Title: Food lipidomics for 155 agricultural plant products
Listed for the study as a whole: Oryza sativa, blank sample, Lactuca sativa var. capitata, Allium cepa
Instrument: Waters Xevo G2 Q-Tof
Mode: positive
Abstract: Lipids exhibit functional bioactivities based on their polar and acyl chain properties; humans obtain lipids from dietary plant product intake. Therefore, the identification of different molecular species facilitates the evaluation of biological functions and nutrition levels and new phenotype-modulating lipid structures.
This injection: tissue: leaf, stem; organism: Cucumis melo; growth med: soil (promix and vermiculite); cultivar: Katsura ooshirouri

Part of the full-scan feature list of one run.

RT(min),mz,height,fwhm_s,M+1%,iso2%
13.19,171.1340,5.6e2,2,-,-
13.19,111.0914,4.0e2,9,-,-
13.19,139.0491,5.3e2,1,-,-
13.19,714.5157,3.7e2,2,-,-
13.20,114.0913,3.3e2,1,-,-
13.21,147.9316,1.0e3,19,-,-
13.24,147.9277,6.6e2,2,-,-
13.25,188.9577,6.4e2,4,-,-
13.25,149.9332,6.2e2,5,-,-
13.26,140.0037,3.2e2,2,-,-
13.28,171.1483,5.6e2,5,-,-
13.29,170.1301,8.0e2,3,-,-
13.30,155.1158,3.2e2,4,-,-
13.31,149.0219,5.5e2,2,-,-
13.32,171.1532,4.7e2,2,-,-
13.33,128.1103,3.9e2,3,-,-
13.34,169.1356,3.8e2,4,-,-
13.34,207.1572,3.1e2,3,-,-
13.37,146.9801,1.1e3,4,9,-
13.37,149.9305,8.8e2,9,-,-
13.37,111.0932,3.0e2,1,-,-
13.38,149.0226,5.9e2,1,-,-
13.38,188.9586,8.7e2,4,-,-
13.40,128.1093,3.5e2,2,-,-
13.41,103.9565,7.6e2,2,-,-
13.42,170.1291,6.7e2,17,-,-
13.44,391.2814,4.6e2,2,-,-
13.46,171.1527,5.9e2,2,-,-
13.47,188.9578,6.7e2,7,-,-
13.47,147.9363,6.0e2,2,-,-
13.47,111.0908,3.6e2,3,-,-
13.50,207.1558,3.3e2,3,-,-
13.51,169.1326,3.1e2,3,-,-
13.54,128.1083,3.2e2,5,-,-
13.55,149.9314,9.2e2,16,-,-
13.55,196.9999,4.7e2,3,-,-
13.56,188.9608,6.1e2,2,-,-
13.57,207.1601,3.5e2,1,-,-
13.57,170.1269,4.8e2,3,-,-
13.59,147.9293,1.1e3,2,-,-
13.59,171.1497,7.1e2,4,-,-
13.60,188.9578,6.9e2,4,-,-
13.60,207.1561,3.1e2,2,-,-
13.61,190.9509,9.3e2,2,-,-
13.61,128.1085,3.8e2,1,-,-
13.62,219.1719,3.4e2,2,-,-
13.63,688.5029,3.8e2,3,-,-
13.63,125.0693,3.7e2,2,-,-
13.63,129.0987,3.1e2,3,-,-
13.64,147.9322,9.4e2,18,-,-
13.65,183.1497,3.7e2,2,-,-
13.65,169.1322,3.7e2,3,-,-
13.66,171.1415,9.3e2,2,-,-
13.67,190.9585,6.8e2,12,-,-
13.68,170.1312,6.0e2,6,-,-
13.69,155.9725,4.8e2,2,-,-
13.69,111.0930,4.0e2,3,-,-
13.74,170.1272,7.0e2,2,-,-
13.75,128.1065,3.4e2,5,-,-
13.76,217.1129,3.1e2,1,-,-
13.76,169.1265,5.8e2,3,-,-
13.76,111.0950,4.1e2,1,-,-
13.77,196.9984,3.9e2,2,-,-
13.77,207.1626,3.5e2,2,-,-
13.77,169.1302,3.3e2,3,-,-
13.78,103.9573,3.3e2,1,-,-
13.78,149.9316,1.0e3,7,-,-
13.79,128.1077,3.3e2,2,-,-
13.79,103.9522,3.1e2,2,-,-
13.81,688.4851,5.9e2,1,-,-
13.81,169.1362,3.7e2,3,-,-
13.81,183.1509,3.7e2,1,-,-
13.81,197.0064,3.6e2,1,-,-
13.82,128.1046,4.8e2,1,-,-
13.84,144.9811,1.3e3,5,-,-
13.85,207.1588,4.0e2,1,-,-
13.87,170.1304,5.9e2,5,-,-
13.87,114.0874,3.0e2,2,-,-
13.87,118.0840,5.5e2,1,-,-
13.88,688.4786,4.8e2,1,-,-
13.90,139.1162,3.6e2,2,-,-
13.92,170.1306,7.6e2,2,-,-
13.93,199.1387,3.4e2,1,-,-
13.93,171.1546,6.5e2,3,-,-
13.94,149.9313,8.9e2,2,-,-
13.95,111.0931,3.5e2,3,-,-
13.95,128.1121,3.3e2,2,-,-
13.96,146.9810,7.6e2,3,-,-
13.97,170.1341,5.5e2,2,-,-
13.97,144.9844,1.1e3,16,-,-
13.98,188.9603,7.2e2,5,-,-
14.00,183.1473,5.1e2,1,-,-
14.01,147.9370,5.6e2,3,-,-
14.03,169.1347,4.8e2,3,-,-
14.05,111.0917,3.1e2,3,-,-
14.05,146.9844,5.3e2,5,-,-
14.06,183.1486,3.3e2,2,-,-
14.08,149.9322,4.6e2,2,-,-
14.09,149.9356,8.4e2,3,-,-
14.09,190.9587,6.9e2,4,-,-
14.09,182.9852,3.5e2,2,-,-
14.09,199.1692,3.5e2,6,-,-
14.10,118.0879,3.2e2,3,-,-
14.11,171.1509,9.1e2,9,-,-
14.11,197.0020,3.6e2,2,-,-
14.13,199.1780,3.2e2,1,-,-
14.14,190.9577,8.0e2,1,-,-
14.15,170.1305,4.9e2,3,-,-
14.15,146.9829,7.4e2,1,-,-
14.15,190.9620,5.2e2,4,-,-
14.15,114.0916,3.5e2,2,-,-
14.16,167.1076,3.0e2,4,-,-
14.17,170.1338,5.4e2,8,-,-
14.17,169.1372,3.4e2,2,-,-
14.18,128.1057,3.7e2,2,-,-
14.19,155.9762,3.2e2,3,-,-
14.19,190.9647,3.8e2,2,-,-
14.20,199.1681,7.0e2,2,-,-
14.20,183.1458,3.9e2,2,-,-
14.21,169.1290,3.3e2,4,-,-
14.21,147.9334,9.4e2,13,-,-
14.21,146.9854,3.5e2,2,-,-
14.23,190.9599,6.2e2,4,-,-
14.24,118.0915,3.4e2,2,-,-
14.25,129.1081,3.3e2,3,-,-
14.26,155.1085,5.2e2,1,-,-
14.26,199.1709,3.2e2,2,-,-
14.27,170.1307,5.6e2,2,-,-
14.27,111.0914,3.6e2,3,-,-
14.27,199.1740,3.4e2,2,-,-
14.28,169.1234,3.3e2,3,-,-
14.28,190.9640,5.0e2,2,-,-
14.29,171.1513,6.9e2,9,-,-
14.31,251.1863,3.1e2,1,-,-
14.31,190.9605,1.0e3,1,-,-
14.33,169.1312,4.4e2,1,-,-
14.33,125.0729,3.2e2,2,-,-
14.34,190.9563,4.4e2,3,-,-
14.34,151.1247,3.0e2,2,-,-
14.36,170.1297,5.7e2,4,-,-
14.37,169.1360,4.7e2,3,-,-
14.40,146.9818,5.5e2,4,-,-
14.40,170.1300,4.8e2,1,-,-
14.41,688.4790,4.3e2,2,-,-
14.44,128.1079,3.4e2,4,-,-
14.47,149.0241,3.8e2,2,-,-
14.48,391.2849,4.6e2,2,-,-
14.48,197.0049,3.8e2,1,-,-
